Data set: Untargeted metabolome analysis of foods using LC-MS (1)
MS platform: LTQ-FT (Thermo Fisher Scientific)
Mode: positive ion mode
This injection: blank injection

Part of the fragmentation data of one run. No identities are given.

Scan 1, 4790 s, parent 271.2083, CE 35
253.057(100%)
142.996(10%)
193.142(10%)
170.953(8%)

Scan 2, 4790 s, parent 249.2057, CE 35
172.993(100%)
114.972(23%)
230.965(10%)
116.953(8%)
213.207(5%)

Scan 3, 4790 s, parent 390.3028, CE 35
341.326(100%)
359.147(17%)
355.157(10%)
373.238(4%)
323.207(4%)

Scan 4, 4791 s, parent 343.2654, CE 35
325.255(100%)

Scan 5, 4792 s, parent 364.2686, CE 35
346.170(100%)
235.131(15%)
147.095(12%)
293.126(12%)
337.395(11%)
123.149(11%)
155.121(10%)
176.987(10%)
251.159(10%)
346.925(10%)

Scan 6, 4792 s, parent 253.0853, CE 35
151.046(100%)
235.216(77%)
211.113(36%)
238.137(30%)
217.127(25%)
193.120(21%)
225.280(16%)
195.097(12%)
168.804(11%)
197.062(10%)

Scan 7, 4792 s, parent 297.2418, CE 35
279.199(100%)
239.182(8%)
197.130(7%)
237.290(5%)

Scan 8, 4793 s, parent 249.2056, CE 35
172.823(100%)
114.981(66%)
231.268(19%)
192.899(19%)
133.119(14%)
128.920(11%)
206.935(9%)
100.961(9%)

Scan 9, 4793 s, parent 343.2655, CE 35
325.272(100%)

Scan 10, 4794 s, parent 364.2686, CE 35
346.400(100%)
345.728(52%)
152.925(29%)
125.119(28%)
211.058(27%)
165.018(27%)
155.039(26%)
135.119(24%)
219.195(23%)
179.089(22%)

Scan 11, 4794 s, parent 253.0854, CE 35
151.036(100%)
235.204(90%)
197.112(29%)
238.195(29%)
225.029(23%)
211.164(15%)
194.978(12%)
129.091(12%)
136.902(8%)
135.077(8%)

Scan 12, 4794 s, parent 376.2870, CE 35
341.133(100%)
359.422(41%)
327.342(25%)
320.209(10%)
347.325(10%)
151.117(9%)
227.099(7%)
284.095(6%)
311.223(5%)
265.064(5%)

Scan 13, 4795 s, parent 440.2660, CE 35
422.245(100%)
421.292(41%)
423.375(28%)
396.354(22%)
404.187(19%)
156.853(19%)
200.971(15%)
380.951(12%)
295.258(11%)
391.154(10%)

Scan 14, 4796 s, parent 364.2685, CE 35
346.122(100%)
321.816(27%)
211.243(20%)
194.977(18%)
161.160(17%)
237.147(16%)
355.365(14%)
336.076(13%)
151.084(12%)
342.283(12%)

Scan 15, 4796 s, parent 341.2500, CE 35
325.280(100%)
307.189(5%)

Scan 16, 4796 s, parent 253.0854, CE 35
151.037(100%)
235.247(59%)
225.079(30%)
217.248(25%)
211.179(22%)
197.152(17%)
133.023(16%)
183.110(16%)
238.057(14%)
175.115(13%)

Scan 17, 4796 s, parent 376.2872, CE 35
341.285(100%)
359.306(45%)
326.986(24%)
150.968(20%)
286.981(12%)
363.954(11%)
286.256(10%)
320.312(10%)
309.321(7%)
254.922(7%)

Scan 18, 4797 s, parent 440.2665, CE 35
422.247(100%)
404.149(29%)
215.157(17%)
423.367(17%)
295.213(16%)
257.263(14%)
394.777(12%)
414.369(12%)
328.227(11%)
247.996(11%)

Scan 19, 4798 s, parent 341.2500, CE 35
323.358(100%)
247.303(5%)

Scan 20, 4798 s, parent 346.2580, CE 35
328.144(100%)
293.171(36%)
199.234(24%)
275.073(22%)
329.240(18%)
310.283(17%)
253.261(16%)
311.137(14%)
279.113(14%)
267.209(13%)

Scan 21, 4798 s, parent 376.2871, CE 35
341.279(100%)
359.054(56%)
367.205(12%)
326.756(12%)
358.364(12%)
172.035(7%)
359.758(7%)
151.107(6%)
329.985(6%)
293.312(6%)

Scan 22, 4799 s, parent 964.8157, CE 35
801.699(100%)
928.236(20%)
904.886(16%)
952.244(4%)

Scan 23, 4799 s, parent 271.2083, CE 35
253.196(100%)
156.982(8%)
142.923(6%)
128.943(6%)
171.135(5%)
193.214(5%)

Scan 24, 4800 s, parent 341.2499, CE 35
323.323(100%)

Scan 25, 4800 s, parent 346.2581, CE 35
328.237(100%)
293.142(71%)
329.068(59%)
311.045(49%)
275.229(38%)
253.234(21%)
225.264(19%)
269.144(19%)
235.164(18%)
199.231(18%)

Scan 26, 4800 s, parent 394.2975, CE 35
377.420(100%)
376.362(96%)
341.201(54%)
334.072(38%)
280.910(36%)
371.334(26%)
185.053(24%)
265.238(22%)
284.904(20%)
309.344(20%)

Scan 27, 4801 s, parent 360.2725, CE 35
342.318(100%)
151.007(18%)
341.316(14%)
310.711(14%)
343.149(12%)
233.209(11%)
266.221(10%)
235.137(9%)
211.245(9%)
230.884(8%)

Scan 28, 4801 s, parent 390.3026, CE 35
341.326(100%)
359.044(14%)

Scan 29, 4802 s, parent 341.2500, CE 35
323.258(100%)
305.368(5%)

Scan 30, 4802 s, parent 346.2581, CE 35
328.374(100%)
310.977(92%)
293.338(80%)
327.654(62%)
275.272(61%)
329.046(59%)
253.159(36%)
241.300(34%)
225.098(31%)
198.987(29%)

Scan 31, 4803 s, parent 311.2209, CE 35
293.240(100%)
275.229(19%)
253.165(5%)

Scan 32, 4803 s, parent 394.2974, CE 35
341.324(100%)
376.353(83%)
377.270(76%)
345.221(26%)
312.747(25%)
381.457(20%)
313.369(19%)
302.003(17%)
385.928(16%)
221.019(14%)

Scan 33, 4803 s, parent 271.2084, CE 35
253.180(100%)
171.080(9%)
193.072(7%)
128.964(7%)
156.922(6%)
142.972(6%)
235.041(5%)

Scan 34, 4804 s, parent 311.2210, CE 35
293.280(100%)
275.213(18%)

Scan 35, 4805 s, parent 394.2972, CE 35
376.316(100%)
341.388(98%)
377.355(93%)
285.148(20%)
153.010(18%)
349.145(15%)
353.008(13%)
217.011(12%)
306.202(12%)
281.997(7%)

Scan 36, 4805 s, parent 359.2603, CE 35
342.141(100%)
324.663(18%)
310.760(18%)
275.134(15%)
252.133(12%)
293.314(12%)
150.992(12%)
177.159(9%)
329.092(8%)
342.802(8%)

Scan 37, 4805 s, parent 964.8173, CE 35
947.366(100%)
928.263(63%)
738.985(52%)
729.503(49%)
868.242(45%)
733.016(36%)
836.567(33%)
902.017(32%)
621.409(31%)
872.833(31%)

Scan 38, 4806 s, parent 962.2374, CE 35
918.618(100%)
661.335(86%)
944.603(50%)
326.691(49%)
915.893(43%)

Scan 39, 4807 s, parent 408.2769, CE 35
390.346(100%)
323.291(61%)
341.282(41%)
175.141(18%)
337.388(15%)
362.031(14%)
377.108(11%)
270.282(10%)
299.154(10%)
299.976(9%)

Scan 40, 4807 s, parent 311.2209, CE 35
293.254(100%)
275.260(23%)
253.145(4%)

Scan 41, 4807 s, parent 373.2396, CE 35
355.327(100%)
281.162(46%)
345.223(23%)
279.338(18%)
337.341(17%)
259.154(12%)
210.932(11%)
116.983(11%)
183.167(10%)
243.174(10%)

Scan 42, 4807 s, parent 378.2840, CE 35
360.208(100%)
361.124(63%)
336.881(16%)
155.132(15%)
236.287(15%)
151.031(15%)
289.160(14%)
333.330(14%)
111.093(13%)
342.991(12%)

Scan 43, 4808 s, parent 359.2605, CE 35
342.281(100%)
275.136(28%)
179.176(19%)
251.189(18%)
342.996(18%)
329.162(17%)
235.129(17%)
311.010(15%)
324.808(13%)
289.090(12%)

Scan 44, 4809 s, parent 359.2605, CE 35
341.255(100%)
251.268(15%)

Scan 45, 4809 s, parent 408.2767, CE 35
389.976(100%)
341.342(87%)
390.703(47%)
238.972(36%)
336.216(32%)
187.030(26%)
377.368(26%)
373.179(23%)
399.118(22%)
245.089(21%)

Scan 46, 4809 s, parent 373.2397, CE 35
355.226(100%)
279.257(28%)
281.241(14%)
265.234(13%)
327.138(8%)
215.176(6%)
363.970(5%)
337.327(5%)
311.220(4%)
241.294(4%)

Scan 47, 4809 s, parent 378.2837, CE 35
360.348(100%)
361.117(52%)
337.149(44%)
342.740(26%)
289.157(23%)
127.049(20%)
179.096(16%)
133.086(15%)
138.985(15%)
136.857(15%)

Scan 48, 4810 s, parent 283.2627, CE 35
265.172(100%)
247.294(55%)
225.181(14%)
239.104(13%)
149.056(11%)
241.256(8%)
132.967(7%)
182.997(6%)
194.921(6%)
122.941(5%)

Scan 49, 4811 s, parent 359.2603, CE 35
341.222(100%)
251.221(19%)
247.294(5%)
265.303(4%)

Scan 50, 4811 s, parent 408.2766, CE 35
341.411(100%)
373.271(97%)
393.857(58%)
390.469(58%)
391.156(43%)
233.194(37%)
267.137(35%)
210.961(25%)
271.185(23%)
313.232(22%)

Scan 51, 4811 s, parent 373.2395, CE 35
355.279(100%)
265.153(14%)
281.037(13%)
253.171(12%)
197.069(12%)
225.108(11%)
183.022(9%)
239.004(9%)
327.357(8%)
314.315(8%)

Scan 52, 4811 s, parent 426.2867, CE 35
407.992(100%)
408.988(71%)
377.158(23%)
389.986(16%)
385.207(16%)
363.065(16%)
366.400(15%)
262.103(14%)
417.181(13%)
245.267(13%)

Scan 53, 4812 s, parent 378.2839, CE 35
360.268(100%)
361.095(94%)
343.086(38%)
288.839(35%)
311.205(22%)
122.979(19%)
113.047(16%)
337.199(16%)
267.322(15%)
329.195(14%)

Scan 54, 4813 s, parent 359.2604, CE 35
341.332(100%)
323.301(7%)
265.249(7%)
247.278(7%)

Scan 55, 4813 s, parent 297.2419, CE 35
279.210(100%)
239.123(16%)
197.055(7%)
139.021(6%)
221.063(5%)

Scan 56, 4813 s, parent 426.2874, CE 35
408.138(100%)
409.098(16%)
340.421(9%)
114.120(7%)
203.152(7%)
338.992(7%)
175.113(6%)
390.224(6%)
380.371(5%)
252.722(5%)

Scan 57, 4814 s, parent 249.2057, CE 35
172.957(100%)
175.208(25%)
114.885(21%)
190.941(21%)
230.818(18%)
116.960(17%)
107.037(5%)

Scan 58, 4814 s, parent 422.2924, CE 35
265.268(100%)
404.262(68%)
327.227(44%)
355.267(42%)
306.825(39%)
337.340(38%)
356.809(24%)
294.994(20%)
384.276(18%)
288.211(17%)

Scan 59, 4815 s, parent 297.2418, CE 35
279.201(100%)
239.167(10%)
237.180(4%)
261.175(4%)

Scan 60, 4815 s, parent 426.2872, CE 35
408.360(100%)
395.853(39%)
311.995(27%)
407.676(24%)
340.163(13%)
357.343(11%)
326.143(10%)
172.895(9%)
224.248(6%)
328.303(4%)

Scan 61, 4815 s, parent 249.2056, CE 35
172.981(100%)
175.118(10%)
231.141(9%)
159.173(4%)

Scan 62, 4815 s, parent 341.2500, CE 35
324.296(100%)
293.157(11%)
310.940(4%)

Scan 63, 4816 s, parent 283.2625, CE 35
265.259(100%)
247.158(41%)
225.017(20%)
170.826(13%)
241.118(11%)
138.960(9%)
168.917(8%)
149.024(7%)
198.871(7%)
195.124(6%)

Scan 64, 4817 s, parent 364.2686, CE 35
346.121(100%)
347.141(18%)
277.172(15%)
169.111(13%)
189.175(10%)
211.218(10%)
188.172(10%)
355.026(9%)
310.193(9%)
133.053(8%)

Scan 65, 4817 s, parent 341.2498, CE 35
325.218(100%)
307.265(5%)

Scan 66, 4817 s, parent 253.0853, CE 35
151.081(100%)
235.177(55%)
238.121(22%)
217.135(22%)
152.026(15%)
169.080(12%)
211.895(10%)
194.895(10%)
119.066(9%)
207.233(8%)

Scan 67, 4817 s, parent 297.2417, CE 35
279.185(100%)
239.142(7%)
261.323(5%)
243.187(5%)
197.183(4%)

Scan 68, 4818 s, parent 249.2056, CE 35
172.939(100%)
114.851(28%)
231.116(20%)
100.902(7%)

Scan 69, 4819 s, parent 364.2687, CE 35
235.267(100%)
346.217(76%)
315.110(55%)
327.939(50%)
297.033(40%)
165.087(38%)
133.142(37%)
183.068(33%)
167.158(29%)
122.937(22%)

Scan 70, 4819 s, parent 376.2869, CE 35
341.171(100%)
358.758(49%)
327.156(28%)
335.352(25%)
344.952(13%)
324.921(8%)
229.187(8%)
134.924(6%)
205.137(6%)
200.848(5%)

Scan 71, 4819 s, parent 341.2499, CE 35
325.255(100%)

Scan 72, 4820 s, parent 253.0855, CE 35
235.268(100%)
151.012(82%)
225.200(56%)
206.892(17%)
211.030(12%)
133.078(5%)
119.079(5%)
104.922(5%)

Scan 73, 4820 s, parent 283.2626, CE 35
265.134(100%)
247.243(26%)
224.834(10%)
154.992(7%)
163.070(7%)
236.973(7%)
241.195(5%)
121.145(4%)
151.084(4%)

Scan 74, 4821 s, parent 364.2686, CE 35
346.257(100%)
347.236(27%)
328.700(27%)
323.261(22%)
218.970(20%)
138.944(16%)
181.234(16%)
211.233(14%)
119.013(13%)
292.863(12%)

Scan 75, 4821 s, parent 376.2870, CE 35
341.315(100%)
358.843(52%)
265.206(12%)
361.711(11%)
250.975(9%)
313.198(9%)
318.120(8%)
340.095(8%)
308.996(7%)
305.115(6%)

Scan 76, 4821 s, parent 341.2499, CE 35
325.260(100%)
307.096(6%)

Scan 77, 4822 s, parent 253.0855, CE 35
235.124(100%)
150.971(64%)
217.188(25%)
211.055(18%)
239.055(15%)
225.154(13%)
197.213(11%)
214.753(10%)
206.946(10%)
195.070(8%)

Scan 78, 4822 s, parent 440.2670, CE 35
422.345(100%)
386.762(38%)
421.332(37%)
396.843(34%)
423.198(29%)
280.917(24%)
430.952(20%)
353.360(18%)
199.083(18%)
200.806(17%)

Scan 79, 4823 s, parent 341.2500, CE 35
323.387(100%)

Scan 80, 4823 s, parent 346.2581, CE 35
328.284(100%)
293.263(69%)
329.291(49%)
275.164(39%)
310.814(26%)
314.965(23%)
253.243(22%)
211.169(21%)
309.916(15%)
179.143(14%)

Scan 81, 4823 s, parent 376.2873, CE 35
359.199(100%)
340.846(73%)
358.102(32%)
330.199(17%)
137.109(15%)
357.126(14%)
326.035(14%)
317.712(10%)
259.088(9%)
187.155(5%)

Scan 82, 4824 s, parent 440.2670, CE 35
422.420(100%)
421.728(85%)
395.485(38%)
353.390(31%)
424.182(24%)
324.803(23%)
334.918(22%)
385.980(20%)
378.290(19%)
377.104(19%)

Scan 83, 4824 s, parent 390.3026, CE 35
341.299(100%)
359.142(18%)
355.262(4%)

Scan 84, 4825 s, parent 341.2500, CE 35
323.278(100%)

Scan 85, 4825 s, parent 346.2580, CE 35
328.215(100%)
293.344(64%)
310.334(62%)
329.033(53%)
275.121(35%)
209.209(33%)
311.270(32%)
199.077(31%)
169.106(19%)
227.086(18%)

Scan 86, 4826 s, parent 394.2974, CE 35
377.356(100%)
376.154(23%)
353.026(16%)
341.210(14%)
259.029(13%)
326.999(12%)
220.945(11%)
375.125(11%)
121.006(11%)
323.062(9%)

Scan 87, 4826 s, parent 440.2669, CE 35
422.290(100%)
404.750(26%)
417.010(22%)
313.286(22%)
339.070(17%)
162.850(16%)
298.986(14%)
380.372(14%)
179.055(14%)
214.915(13%)

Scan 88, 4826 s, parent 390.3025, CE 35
341.305(100%)
359.102(17%)
355.078(6%)

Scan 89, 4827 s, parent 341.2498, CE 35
323.290(100%)

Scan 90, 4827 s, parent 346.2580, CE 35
328.225(100%)
225.201(52%)
211.200(25%)
329.107(22%)
207.073(22%)
293.249(18%)
209.216(16%)
202.147(16%)
257.051(16%)
156.875(14%)

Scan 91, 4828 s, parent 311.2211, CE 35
293.271(100%)
275.234(14%)
197.194(5%)

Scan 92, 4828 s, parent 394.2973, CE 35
377.380(100%)
297.866(64%)
358.242(63%)
358.951(30%)
376.366(27%)
172.983(24%)
291.329(21%)
281.223(20%)
265.947(20%)
349.135(18%)

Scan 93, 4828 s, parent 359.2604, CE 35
342.287(100%)
342.999(26%)
311.125(20%)
325.006(20%)
178.949(16%)
252.281(14%)
181.032(13%)
329.193(12%)
211.225(11%)
275.266(11%)

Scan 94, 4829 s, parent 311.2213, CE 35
293.221(100%)
275.313(13%)
253.178(8%)

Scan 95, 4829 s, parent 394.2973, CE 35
377.244(100%)
341.385(44%)
345.291(33%)
375.905(30%)
270.215(20%)
349.248(17%)
367.383(14%)
242.016(12%)
281.226(12%)
161.033(10%)

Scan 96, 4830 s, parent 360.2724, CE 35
342.166(100%)
311.043(30%)
343.170(26%)
275.245(19%)
252.248(13%)
235.128(12%)
197.083(10%)
179.077(9%)
241.188(8%)
293.194(8%)

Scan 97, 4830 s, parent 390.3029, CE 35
341.274(100%)
359.059(23%)
355.304(4%)

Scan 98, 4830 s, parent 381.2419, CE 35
363.385(100%)
364.212(9%)
313.267(6%)
321.360(5%)

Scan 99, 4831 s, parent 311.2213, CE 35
293.210(100%)
275.258(14%)
253.075(4%)

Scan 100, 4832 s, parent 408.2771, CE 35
390.190(100%)
341.372(60%)
391.279(39%)
359.166(32%)
265.295(22%)
363.441(22%)
355.062(19%)
257.131(19%)
227.140(17%)
372.930(16%)
